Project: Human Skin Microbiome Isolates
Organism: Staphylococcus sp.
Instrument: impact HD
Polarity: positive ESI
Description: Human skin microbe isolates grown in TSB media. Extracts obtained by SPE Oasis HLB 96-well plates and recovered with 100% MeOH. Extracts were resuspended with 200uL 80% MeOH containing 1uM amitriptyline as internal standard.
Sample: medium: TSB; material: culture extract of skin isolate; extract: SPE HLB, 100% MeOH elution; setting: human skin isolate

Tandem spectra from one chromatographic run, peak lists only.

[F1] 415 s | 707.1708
#;mass;I(rel)
1;200.935;2
2;284.993;2
3;301.049;1
4;355.056;2
5;357.054;2
6;361.020;1
7;431.089;2
8;495.268;3
9;496.270;2
10;551.327;3
11;607.393;2
12;663.451;2
13;705.517;3
14;707.171;100

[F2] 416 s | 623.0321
#;mass;I(rel)
1;331.944;12
2;351.951;9
3;393.963;27
4;395.961;6
5;413.968;17
6;415.967;12
7;455.983;22
8;457.978;9
9;475.990;24
10;477.985;39
11;540.003;100
12;541.010;7
13;558.014;35
14;623.032;90

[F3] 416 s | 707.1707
#;mass;I(rel)
1;225.028;2
2;355.057;2
3;357.061;2
4;358.052;2
5;495.260;5
6;551.329;3
7;552.330;2
8;607.385;6
9;663.456;4
10;664.450;2
11;704.537;1
12;705.369;5
13;705.509;3
14;707.170;100

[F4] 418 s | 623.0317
#;mass;I(rel)
1;289.929;10
2;331.944;16
3;351.951;14
4;393.962;27
5;413.970;16
6;415.968;15
7;455.983;23
8;457.979;7
9;475.987;25
10;477.985;42
11;540.003;100
12;541.005;9
13;558.014;35
14;623.031;84

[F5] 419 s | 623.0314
#;mass;I(rel)
1;289.929;10
2;331.943;13
3;351.950;9
4;393.963;19
5;413.969;10
6;415.966;15
7;455.981;21
8;457.975;7
9;475.988;28
10;477.983;39
11;540.003;100
12;541.007;10
13;558.015;32
14;623.032;81

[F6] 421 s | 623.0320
#;mass;I(rel)
1;289.930;11
2;331.942;11
3;351.952;9
4;393.962;24
5;413.969;15
6;415.967;13
7;455.983;19
8;457.980;7
9;475.988;25
10;477.984;41
11;540.003;96
12;541.007;10
13;558.014;37
14;623.031;100

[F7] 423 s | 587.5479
#;mass;I(rel)
1;193.065;1
2;242.834;1
3;437.183;1
4;519.255;5
5;529.457;1
6;585.434;6
7;585.484;5
8;587.547;100

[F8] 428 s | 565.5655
#;mass;I(rel)
1;267.254;4
2;281.282;12
3;282.266;84
4;283.268;17
5;284.283;9
6;299.293;14
7;309.316;13
8;310.299;100
9;311.299;29
10;312.311;6
11;327.324;12
12;328.333;4
13;563.373;4
14;565.564;5

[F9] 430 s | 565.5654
#;mass;I(rel)
1;184.868;4
2;281.280;15
3;282.266;94
4;283.270;21
5;284.279;10
6;299.292;17
7;300.297;4
8;309.312;11
9;310.299;100
10;311.301;24
11;312.315;6
12;327.326;17
13;563.379;5
14;565.563;3

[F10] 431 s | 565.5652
#;mass;I(rel)
1;184.868;3
2;267.250;3
3;281.281;22
4;282.265;100
5;283.269;26
6;284.280;6
7;299.293;21
8;309.315;14
9;310.299;97
10;311.300;22
11;312.310;6
12;327.326;11
13;328.330;5
14;565.564;4

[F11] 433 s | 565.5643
#;mass;I(rel)
1;184.867;4
2;281.281;15
3;282.266;96
4;283.268;27
5;284.278;3
6;299.292;18
7;300.300;4
8;309.314;15
9;310.299;100
10;311.300;21
11;312.312;4
12;327.326;18
13;328.331;7
14;563.379;4

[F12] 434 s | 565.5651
#;mass;I(rel)
1;158.941;2
2;281.282;17
3;282.265;99
4;283.268;25
5;284.278;2
6;299.291;10
7;309.315;15
8;310.299;100
9;311.302;23
10;312.308;5
11;327.326;11
12;328.328;5
13;563.384;3

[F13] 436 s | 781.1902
#;mass;I(rel)
1;105.039;3
2;116.114;22
3;118.093;3
4;122.069;4
5;128.924;3
6;255.218;3
7;285.005;3
8;311.118;3
9;355.060;3
10;356.059;3
11;357.062;4
12;361.014;3
13;551.321;3
14;781.192;100

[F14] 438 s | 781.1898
#;mass;I(rel)
1;90.946;7
2;105.042;6
3;116.115;37
4;122.067;6
5;198.954;7
6;355.058;6
7;495.255;8
8;551.329;11
9;607.403;7
10;777.516;6
11;777.564;6
12;778.577;6
13;779.562;6
14;781.189;100

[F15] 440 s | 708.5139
#;mass;I(rel)
1;439.194;33
2;440.199;11
3;495.263;82
4;496.263;25
5;551.327;100
6;552.328;37
7;553.332;12
8;607.391;60
9;608.391;36
10;663.458;42
11;664.459;22
12;705.209;11
13;705.395;9
14;705.502;10

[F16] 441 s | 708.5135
#;mass;I(rel)
1;383.132;5
2;439.203;12
3;440.201;10
4;495.261;75
5;496.263;24
6;551.325;100
7;552.332;33
8;553.341;10
9;607.393;61
10;608.394;27
11;663.450;31
12;664.455;24
13;705.374;10
14;705.494;6

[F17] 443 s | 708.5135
#;mass;I(rel)
1;226.937;5
2;439.195;21
3;440.200;6
4;495.264;65
5;496.262;26
6;551.324;100
7;552.328;36
8;607.391;69
9;608.391;25
10;609.397;5
11;663.450;37
12;664.455;21
13;705.396;9
14;706.379;6

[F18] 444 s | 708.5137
#;mass;I(rel)
1;184.864;6
2;439.195;15
3;495.262;98
4;496.265;39
5;497.273;9
6;551.327;100
7;552.331;51
8;553.336;12
9;607.392;88
10;608.392;37
11;609.403;6
12;663.453;59
13;664.456;26
14;705.388;8

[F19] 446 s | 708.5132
#;mass;I(rel)
1;184.869;9
2;237.093;8
3;439.197;19
4;495.261;100
5;496.268;27
6;497.264;9
7;551.326;85
8;552.330;34
9;607.391;68
10;608.396;31
11;663.453;43
12;664.458;20
13;665.462;10
14;705.377;14

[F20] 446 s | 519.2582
#;mass;I(rel)
1;90.944;5
2;107.937;5
3;179.047;4
4;195.079;6
5;517.326;5
6;517.371;22
7;517.423;5
8;519.257;100

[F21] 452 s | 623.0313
#;mass;I(rel)
1;289.931;7
2;331.943;9
3;333.941;7
4;351.951;8
5;393.963;23
6;413.973;9
7;415.963;14
8;455.984;14
9;475.995;17
10;477.984;39
11;540.005;100
12;541.007;8
13;558.017;37
14;623.031;81

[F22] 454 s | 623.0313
#;mass;I(rel)
1;289.932;7
2;331.940;13
3;351.955;7
4;393.962;18
5;413.968;19
6;415.965;10
7;455.982;16
8;457.977;8
9;475.989;21
10;477.984;27
11;540.004;100
12;541.010;8
13;558.014;27
14;623.032;86

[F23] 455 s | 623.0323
#;mass;I(rel)
1;331.944;13
2;351.950;8
3;393.964;15
4;413.969;11
5;415.968;15
6;455.981;13
7;475.989;24
8;477.985;32
9;478.981;5
10;540.003;100
11;541.004;8
12;558.013;31
13;621.409;5
14;623.029;68

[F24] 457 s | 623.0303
#;mass;I(rel)
1;289.931;14
2;331.944;13
3;351.951;9
4;393.965;22
5;413.972;15
6;415.967;14
7;455.979;17
8;475.986;26
9;477.984;45
10;540.002;100
11;541.007;10
12;558.015;32
13;621.411;9
14;623.031;89

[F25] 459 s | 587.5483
#;mass;I(rel)
1;90.944;1
2;158.941;1
3;184.869;2
4;519.259;11
5;520.259;4
6;529.465;1
7;585.514;2
8;587.549;100

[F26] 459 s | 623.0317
#;mass;I(rel)
1;289.927;9
2;331.940;10
3;351.945;8
4;393.963;22
5;413.969;10
6;415.965;15
7;455.983;14
8;457.978;12
9;475.990;23
10;477.985;33
11;540.002;100
12;558.017;27
13;621.414;9
14;623.032;89

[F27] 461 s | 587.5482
#;mass;I(rel)
1;158.939;1
2;184.865;2
3;267.106;2
4;519.258;11
5;520.262;4
6;529.412;1
7;585.434;2
8;585.473;2
9;585.534;2
10;587.547;100

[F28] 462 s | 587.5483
#;mass;I(rel)
1;80.914;2
2;90.944;3
3;176.990;2
4;193.066;2
5;223.075;2
6;252.859;2
7;281.124;2
8;309.161;2
9;498.287;2
10;519.260;17
11;520.263;2
12;585.440;3
13;585.524;4
14;587.548;100

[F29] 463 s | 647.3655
#;mass;I(rel)
1;90.945;3
2;184.866;2
3;226.934;2
4;291.101;3
5;295.141;2
6;347.168;5
7;441.287;3
8;519.259;3
9;585.520;2
10;644.569;2
11;645.337;2
12;645.483;2
13;645.537;4
14;647.365;100

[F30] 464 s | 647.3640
#;mass;I(rel)
1;158.942;2
2;172.958;1
3;177.029;2
4;181.061;1
5;226.930;1
6;237.093;1
7;291.100;1
8;347.172;1
9;441.289;1
10;579.461;2
11;644.500;2
12;644.562;1
13;645.477;2
14;647.364;100

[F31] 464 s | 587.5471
#;mass;I(rel)
1;172.959;4
2;175.009;2
3;176.993;3
4;200.932;3
5;205.027;2
6;237.098;2
7;281.123;2
8;437.181;2
9;519.257;15
10;520.253;5
11;585.315;3
12;585.460;3
13;585.545;4
14;587.547;100

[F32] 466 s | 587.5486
#;mass;I(rel)
1;132.959;2
2;158.939;6
3;227.047;2
4;519.258;25
5;520.262;9
6;584.271;2
7;584.384;2
8;585.397;2
9;585.491;4
10;587.547;100

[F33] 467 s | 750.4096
#;mass;I(rel)
1;88.080;4
2;107.939;3
3;189.996;3
4;216.904;3
5;226.935;4
6;240.950;4
7;437.182;2
8;685.429;2
9;693.354;4
10;709.383;100
11;710.384;54
12;711.382;60
13;712.384;21
14;713.383;6

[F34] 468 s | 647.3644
#;mass;I(rel)
1;158.942;3
2;172.956;3
3;240.950;3
4;249.102;2
5;347.161;4
6;348.168;2
7;441.285;3
8;608.417;14
9;609.431;4
10;610.417;2
11;644.543;2
12;645.376;3
13;645.531;4
14;647.363;100

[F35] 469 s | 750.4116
#;mass;I(rel)
1;88.080;5
2;216.903;2
3;226.933;4
4;685.440;3
5;695.348;3
6;709.382;100
7;710.384;52
8;711.384;56
9;712.386;27
10;713.388;4
11;748.613;2
12;750.404;3

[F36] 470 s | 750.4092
#;mass;I(rel)
1;88.080;7
2;226.935;3
3;653.323;2
4;685.438;3
5;693.360;2
6;709.381;100
7;710.385;52
8;711.381;54
9;712.382;21
10;713.388;4
11;747.531;2
12;750.420;3

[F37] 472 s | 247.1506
#;mass;I(rel)
1;107.030;8
2;124.059;100
3;125.062;3
4;148.062;19
5;165.090;11

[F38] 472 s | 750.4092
#;mass;I(rel)
1;88.080;3
2;226.935;3
3;685.433;2
4;693.351;3
5;709.381;100
6;710.386;53
7;711.381;54
8;712.388;20
9;713.383;4

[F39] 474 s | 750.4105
#;mass;I(rel)
1;88.081;3
2;226.934;4
3;240.949;3
4;685.443;3
5;686.438;2
6;693.361;4
7;709.382;100
8;710.386;60
9;711.381;62
10;712.389;24
11;713.381;2
12;750.412;2

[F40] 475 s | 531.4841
#;mass;I(rel)
1;82.912;3
2;90.943;5
3;149.032;3
4;158.941;13
5;175.013;2
6;211.076;3
7;226.931;4
8;529.264;5
9;529.313;4
10;529.373;3
11;529.452;7
12;531.484;100

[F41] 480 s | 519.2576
#;mass;I(rel)
1;137.030;3
2;158.937;3
3;172.957;3
4;176.992;4
5;184.865;3
6;226.936;2
7;298.334;2
8;459.339;2
9;516.376;2
10;517.302;2
11;517.369;8
12;519.257;100

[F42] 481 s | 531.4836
#;mass;I(rel)
1;90.945;6
2;158.940;7
3;175.012;3
4;176.993;3
5;184.867;3
6;226.931;3
7;261.025;3
8;282.134;3
9;307.135;3
10;529.264;3
11;529.369;3
12;529.455;7
13;531.483;100

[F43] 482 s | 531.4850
#;mass;I(rel)
1;90.945;5
2;158.941;10
3;172.955;5
4;176.994;5
5;191.005;6
6;226.934;6
7;237.093;5
8;529.294;6
9;529.396;9
10;531.483;100

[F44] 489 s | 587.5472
#;mass;I(rel)
1;90.943;4
2;158.942;4
3;200.935;4
4;216.899;3
5;240.952;3
6;437.194;3
7;519.257;41
8;520.262;13
9;521.266;3
10;529.391;7
11;584.796;3
12;585.310;3
13;585.451;51
14;587.546;100

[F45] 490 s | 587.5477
#;mass;I(rel)
1;90.945;4
2;104.962;3
3;158.937;3
4;172.957;4
5;226.929;3
6;519.258;37
7;520.265;14
8;521.269;3
9;529.383;4
10;530.394;4
11;584.303;3
12;584.809;3
13;585.449;37
14;587.548;100

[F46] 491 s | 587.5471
#;mass;I(rel)
1;132.962;3
2;148.960;3
3;158.940;5
4;177.032;3
5;197.058;3
6;209.063;4
7;226.934;3
8;519.260;26
9;520.265;14
10;529.383;3
11;585.301;3
12;585.453;50
13;585.518;5
14;587.547;100

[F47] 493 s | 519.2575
#;mass;I(rel)
1;90.945;4
2;158.941;5
3;162.974;3
4;176.992;2
5;243.081;2
6;251.114;2
7;429.365;3
8;459.308;3
9;516.353;2
10;517.371;10
11;517.423;3
12;519.259;100

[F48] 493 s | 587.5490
#;mass;I(rel)
1;90.945;6
2;158.941;4
3;172.955;5
4;176.991;4
5;214.949;4
6;315.175;3
7;437.188;3
8;519.258;45
9;520.262;19
10;585.357;3
11;585.448;44
12;585.521;4
13;587.547;100

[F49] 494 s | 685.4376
#;mass;I(rel)
1;685.437;100

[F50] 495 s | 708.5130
#;mass;I(rel)
1;226.934;6
2;439.200;16
3;495.262;100
4;496.262;20
5;551.329;93
6;552.329;50
7;553.327;6
8;607.390;96
9;608.395;36
10;609.401;9
11;663.454;47
12;664.459;22
13;665.462;6
14;705.387;6

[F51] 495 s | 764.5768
#;mass;I(rel)
1;101.041;25
2;102.097;100
3;103.101;12
4;226.932;4
5;685.437;4

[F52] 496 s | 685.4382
#;mass;I(rel)
1;685.438;100

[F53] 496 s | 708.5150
#;mass;I(rel)
1;439.198;22
2;440.201;11
3;495.263;100
4;496.267;30
5;497.265;6
6;551.326;93
7;552.333;38
8;553.336;8
9;607.391;81
10;608.396;36
11;609.401;6
12;663.456;46
13;664.458;29
14;665.459;7

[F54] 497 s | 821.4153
#;mass;I(rel)
1;685.438;100
2;686.442;43
3;687.443;12

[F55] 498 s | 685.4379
#;mass;I(rel)
1;685.437;100

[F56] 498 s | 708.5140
#;mass;I(rel)
1;439.199;16
2;440.200;5
3;495.262;91
4;496.266;28
5;497.270;7
6;551.326;100
7;552.330;36
8;553.334;7
9;607.392;80
10;608.394;38
11;609.399;6
12;663.455;46
13;664.456;27
14;665.463;8

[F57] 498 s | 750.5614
#;mass;I(rel)
1;88.080;100
2;89.082;4
3;226.932;2
4;685.438;72
5;686.443;23
6;687.444;5
7;709.392;3

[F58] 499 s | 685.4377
#;mass;I(rel)
1;685.438;100

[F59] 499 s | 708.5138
#;mass;I(rel)
1;439.200;19
2;440.207;6
3;495.262;100
4;496.263;29
5;497.269;6
6;551.326;97
7;552.332;37
8;553.336;6
9;607.390;87
10;608.393;40
11;609.397;5
12;663.455;51
13;664.456;21
14;665.462;8

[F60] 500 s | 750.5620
#;mass;I(rel)
1;88.080;100
2;89.083;8
3;226.932;3
4;495.266;2
5;685.437;99
6;686.439;36
7;687.440;9

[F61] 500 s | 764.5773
#;mass;I(rel)
1;101.041;24
2;102.097;100
3;103.101;10
4;226.933;3
5;685.440;4

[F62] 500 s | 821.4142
#;mass;I(rel)
1;685.438;100
2;686.440;50
3;687.441;11
4;688.449;2

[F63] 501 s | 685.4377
#;mass;I(rel)
1;685.437;100

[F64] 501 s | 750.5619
#;mass;I(rel)
1;88.080;95
2;89.084;5
3;240.950;2
4;685.438;100
5;686.442;33
6;687.441;7

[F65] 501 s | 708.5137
#;mass;I(rel)
1;383.134;3
2;439.198;22
3;440.200;4
4;495.262;95
5;496.266;32
6;497.267;6
7;551.325;100
8;552.329;33
9;553.335;7
10;607.391;74
11;608.391;35
12;609.398;5
13;663.454;52
14;664.456;25

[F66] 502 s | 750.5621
#;mass;I(rel)
1;88.080;98
2;89.084;5
3;90.943;2
4;226.933;3
5;685.436;100
6;686.439;30
7;687.445;5

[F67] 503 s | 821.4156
#;mass;I(rel)
1;158.167;2
2;685.437;100
3;686.443;48
4;687.445;11

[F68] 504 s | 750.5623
#;mass;I(rel)
1;88.080;79
2;89.082;4
3;685.438;100
4;686.440;30
5;687.444;6

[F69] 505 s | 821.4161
#;mass;I(rel)
1;685.438;100
2;686.442;53
3;687.443;11
4;688.444;2

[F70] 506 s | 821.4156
#;mass;I(rel)
1;158.167;2
2;685.438;100
3;686.441;51
4;687.445;11

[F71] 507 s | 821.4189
#;mass;I(rel)
1;685.439;100
2;686.442;46
3;687.445;12

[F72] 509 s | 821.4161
#;mass;I(rel)
1;685.438;100
2;686.442;48
3;687.447;11

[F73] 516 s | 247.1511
#;mass;I(rel)
1;83.027;5
2;107.031;12
3;124.060;100
4;125.064;7
5;148.062;27
6;149.058;4
7;165.090;9
8;189.092;5

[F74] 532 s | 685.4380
#;mass;I(rel)
1;311.286;1
2;685.438;100

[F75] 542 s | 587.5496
#;mass;I(rel)
1;90.944;4
2;158.940;5
3;176.991;8
4;200.932;7
5;226.934;5
6;255.219;4
7;315.184;3
8;497.273;6
9;519.258;39
10;520.261;16
11;521.265;3
12;585.441;5
13;585.530;14
14;587.548;100

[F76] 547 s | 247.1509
#;mass;I(rel)
1;83.027;3
2;107.030;12
3;124.059;100
4;125.062;3
5;148.062;30
6;165.090;11
7;189.092;3

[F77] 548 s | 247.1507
#;mass;I(rel)
1;83.027;6
2;107.031;7
3;124.059;100
4;125.065;5
5;148.062;22
6;165.091;13
7;189.093;2

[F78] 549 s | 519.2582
#;mass;I(rel)
1;90.945;3
2;162.974;4
3;172.959;3
4;184.868;14
5;252.862;4
6;517.261;5
7;517.357;7
8;519.258;100

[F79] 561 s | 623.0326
#;mass;I(rel)
1;289.931;7
2;331.941;16
3;351.951;11
4;373.956;7
5;393.963;28
6;413.970;15
7;415.965;13
8;455.982;22
9;475.989;23
10;477.985;42
11;540.003;100
12;541.005;9
13;558.015;27
14;623.032;68

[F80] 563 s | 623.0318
#;mass;I(rel)
1;289.930;10
2;331.944;15
3;351.952;10
4;393.962;29
5;413.969;17
6;415.964;15
7;455.982;22
8;457.980;8
9;475.989;27
10;477.984;44
11;540.004;100
12;541.007;11
13;558.015;29
14;623.032;86

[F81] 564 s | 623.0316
#;mass;I(rel)
1;289.929;9
2;331.943;14
3;351.950;8
4;393.963;26
5;413.970;14
6;415.966;12
7;455.982;22
8;457.978;8
9;475.989;22
10;477.984;35
11;540.003;100
12;541.009;8
13;558.014;33
14;623.031;80

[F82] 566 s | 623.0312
#;mass;I(rel)
1;289.930;9
2;331.943;15
3;351.951;10
4;353.945;6
5;393.963;28
6;413.971;19
7;415.967;15
8;455.982;20
9;475.990;23
10;477.984;44
11;540.004;100
12;541.007;11
13;558.014;36
14;623.031;87

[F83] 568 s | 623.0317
#;mass;I(rel)
1;289.929;7
2;331.943;13
3;351.952;10
4;393.962;21
5;413.969;14
6;415.965;13
7;455.982;18
8;457.979;6
9;475.989;20
10;477.984;37
11;540.003;100
12;541.004;9
13;558.014;32
14;623.030;93

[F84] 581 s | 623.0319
#;mass;I(rel)
1;289.930;7
2;331.944;13
3;351.950;9
4;393.962;25
5;413.969;15
6;415.965;14
7;455.982;21
8;457.978;8
9;475.988;23
10;477.984;38
11;540.004;100
12;541.006;8
13;558.014;32
14;623.031;78

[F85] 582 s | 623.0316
#;mass;I(rel)
1;289.930;9
2;331.944;15
3;351.951;10
4;393.962;26
5;413.970;18
6;415.966;16
7;455.983;21
8;457.978;8
9;475.989;27
10;477.985;45
11;540.003;100
12;541.006;11
13;558.015;34
14;623.031;88

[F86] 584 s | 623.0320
#;mass;I(rel)
1;289.931;8
2;331.944;16
3;351.950;11
4;393.963;25
5;413.969;17
6;415.965;15
7;455.983;21
8;457.979;7
9;475.989;24
10;477.985;38
11;540.004;100
12;541.008;10
13;558.015;35
14;623.031;84

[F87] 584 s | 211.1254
#;mass;I(rel)
1;70.029;52
2;72.902;15
3;86.064;19
4;98.029;70
5;114.062;22
6;116.985;13
7;122.996;18
8;138.101;54
9;150.911;13
10;153.042;13
11;154.049;100
12;155.131;17
13;183.128;30
14;211.126;77

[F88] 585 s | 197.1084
#;mass;I(rel)
1;70.030;27
2;70.923;19
3;72.902;35
4;98.030;25
5;98.944;37
6;114.919;24
7;124.084;21
8;124.991;21
9;132.931;100
10;142.928;36
11;150.945;91
12;154.049;58
13;168.957;17
14;197.109;20

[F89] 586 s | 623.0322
#;mass;I(rel)
1;289.930;8
2;331.943;13
3;351.949;9
4;393.963;27
5;413.969;16
6;415.965;15
7;455.982;23
8;457.977;7
9;475.989;24
10;477.985;41
11;540.003;100
12;541.007;9
13;558.015;34
14;623.032;87

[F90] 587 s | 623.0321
#;mass;I(rel)
1;269.922;6
2;289.929;7
3;331.942;13
4;351.952;8
5;393.963;25
6;413.970;16
7;415.966;12
8;455.982;22
9;475.989;24
10;477.985;39
11;540.003;100
12;541.005;9
13;558.015;32
14;623.032;79

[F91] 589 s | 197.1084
#;mass;I(rel)
1;70.030;49
2;70.923;20
3;72.045;17
4;72.902;46
5;98.029;35
6;98.944;21
7;124.085;31
8;132.932;100
9;142.928;28
10;150.945;68
11;153.042;31
12;154.049;81
13;169.110;16
14;197.108;21

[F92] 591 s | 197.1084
#;mass;I(rel)
1;70.030;35
2;72.046;20
3;72.902;36
4;98.029;34
5;98.944;21
6;124.085;41
7;124.991;42
8;132.932;100
9;136.993;16
10;142.928;34
11;150.944;53
12;154.049;96
13;169.110;21
14;197.108;27
